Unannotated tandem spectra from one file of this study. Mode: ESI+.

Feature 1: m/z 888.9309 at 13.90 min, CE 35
775.645:5 775.895:10 776.145:9 776.396:5 816.160:54 816.409:100 816.658:96 816.907:64 817.157:35 817.407:15

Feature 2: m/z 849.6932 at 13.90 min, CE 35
274.092:50 567.996:34 568.330:39 703.896:50 704.396:38 736.407:51 736.657:100 736.907:93 737.158:66 777.421:45

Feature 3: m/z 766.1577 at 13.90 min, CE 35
607.664:91 607.998:100 608.332:61 608.665:29 626.671:30 627.006:34 627.340:22 704.857:17 715.888:18 719.882:24

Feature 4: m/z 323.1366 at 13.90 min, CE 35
146.094:39 156.042:100 157.045:5 175.064:6 178.084:5 201.080:3 219.090:26 237.101:3 277.096:6 305.184:6

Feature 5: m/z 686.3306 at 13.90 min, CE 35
277.118:19 406.161:10 539.270:25 539.771:12 589.793:12 594.785:13 595.280:17 603.791:100 604.292:57 604.793:12

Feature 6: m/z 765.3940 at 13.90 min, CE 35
500.246:30 592.817:16 629.288:38 706.854:37 707.355:31 707.880:36 708.382:27 715.859:20 728.357:100 729.360:31

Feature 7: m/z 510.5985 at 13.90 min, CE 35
183.113:14 201.087:17 229.118:50 247.129:29 318.166:20 428.892:37 429.227:18 471.572:100 471.906:95 472.240:44

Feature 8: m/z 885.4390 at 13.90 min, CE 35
771.652:32 771.902:66 772.152:85 772.401:85 772.652:53 812.164:39 812.415:75 812.664:100 812.915:97 813.164:62

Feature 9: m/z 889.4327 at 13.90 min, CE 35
775.644:6 775.895:8 776.145:8 776.396:5 816.159:48 816.408:100 816.658:88 816.907:62 817.157:32 817.407:12

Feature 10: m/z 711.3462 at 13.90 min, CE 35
509.267:46 509.601:38 509.935:20 653.128:50 653.328:93 653.528:100 653.728:73 653.928:43 654.128:25 654.327:10

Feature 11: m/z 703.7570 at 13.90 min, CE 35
274.092:100 292.102:48 454.155:14 607.663:56 607.998:55 608.331:35 626.671:21 627.005:24 657.234:72 658.238:19

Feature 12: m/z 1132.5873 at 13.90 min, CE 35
914.179:14 981.540:28 981.873:48 982.207:41 982.540:23 1035.557:55 1035.891:100 1036.225:91 1036.558:60 1036.892:20
